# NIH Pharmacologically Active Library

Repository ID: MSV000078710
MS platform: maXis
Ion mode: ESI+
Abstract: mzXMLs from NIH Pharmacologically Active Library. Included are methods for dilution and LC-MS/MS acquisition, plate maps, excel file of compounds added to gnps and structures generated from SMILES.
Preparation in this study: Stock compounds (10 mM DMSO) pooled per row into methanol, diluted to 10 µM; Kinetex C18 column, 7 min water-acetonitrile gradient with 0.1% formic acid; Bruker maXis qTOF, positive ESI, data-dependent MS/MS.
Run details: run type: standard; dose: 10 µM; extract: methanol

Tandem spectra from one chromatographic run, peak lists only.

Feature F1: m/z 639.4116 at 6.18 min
strong (>30%): 639.4080
medium (5-30%): 111.0411 139.0655 157.0412 186.0854 199.0915 299.6829 301.1364 301.1732 361.1865 375.2042 395.6952 418.9751 452.1920 553.2917 554.3018 565.0560
weak (<5%): 161.1053

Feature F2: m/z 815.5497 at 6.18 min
strong (>30%): 537.3915 538.3952
medium (5-30%): 301.1468 539.3929

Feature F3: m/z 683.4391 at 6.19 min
strong (>30%): 158.9977 159.1182 160.0712 235.0057 267.1380 340.3093 342.3445 405.1763 409.2345 421.2105 450.1501 463.2673 479.7893 683.4344
medium (5-30%): 232.9932 502.8832 537.3842 538.4017

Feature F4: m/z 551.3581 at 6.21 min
strong (>30%): 551.3526
medium (5-30%): 115.9601 119.0844 155.0596 200.0988 259.1121 279.1135 315.2007 331.1321 359.2636 465.2500
weak (<5%): 117.9599 119.9831 127.0340 186.0853 284.1638 284.8587 548.4736

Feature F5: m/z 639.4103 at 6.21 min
strong (>30%): 639.4070
medium (5-30%): 108.9349 111.0767 127.0497 142.0694 160.0762 201.0043 211.8470 223.8937 254.1827 280.2219 298.8943 311.2345 333.1707 385.1830 561.4612 608.3697 637.3668

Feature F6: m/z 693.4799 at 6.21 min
strong (>30%): 693.4795
medium (5-30%): 131.0698 186.0609 201.0918 268.1017 296.9567 385.1719 388.7694 422.4245 426.3278 440.0514 444.1861 478.4735 512.4303 526.2914 558.7715 578.3424 679.5004

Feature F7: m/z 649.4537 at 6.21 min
strong (>30%): 649.4482
medium (5-30%): 107.9711 226.0939 478.2820 508.3296 537.2561 585.5059 594.0854
weak (<5%): 253.9765 261.2148 292.8586 316.1662 362.1402 386.3088 439.1208 462.7961 481.2694 539.3711

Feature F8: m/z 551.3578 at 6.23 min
strong (>30%): 551.3512
medium (5-30%): 127.0362 156.0757 175.1068 176.9315 209.1182 211.0799 215.1184 253.0795 261.1826 313.1964 354.3010 395.8414 398.3758 425.2091 437.2250 465.2424 549.8353

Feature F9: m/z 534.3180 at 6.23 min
strong (>30%): 143.0168 147.1149 267.0237 272.0842 273.0696 289.0984 321.0696 322.0787 345.1616 346.1586 377.1320 378.1363 379.1489 385.1625 401.2187 405.1555 478.2520 517.2830

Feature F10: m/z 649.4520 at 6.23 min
strong (>30%): 649.4467
medium (5-30%): 132.9839 138.9809 215.0834 222.9892 234.9964 300.1756 330.9437 385.1711 402.1746 437.9578 450.2722 465.0164 520.0726 537.3918 538.3948 589.3261 621.0563

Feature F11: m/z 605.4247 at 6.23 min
strong (>30%): 605.4199
medium (5-30%): 437.2167 437.2458 538.3977
weak (<5%): 135.0808 220.1658 260.8932 313.1580 315.1900 350.1958 350.7025 357.0261 374.2384 440.1973 460.7344 542.3425 550.3254 603.2258

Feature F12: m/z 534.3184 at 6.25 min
strong (>30%): 115.0239 217.0072 273.0616 289.0953 321.0695 323.0912 345.1629 346.1542 377.1306 379.1479 385.1667 401.2200 402.2205 405.1576 517.2916
medium (5-30%): 165.0318 378.1324 461.2332
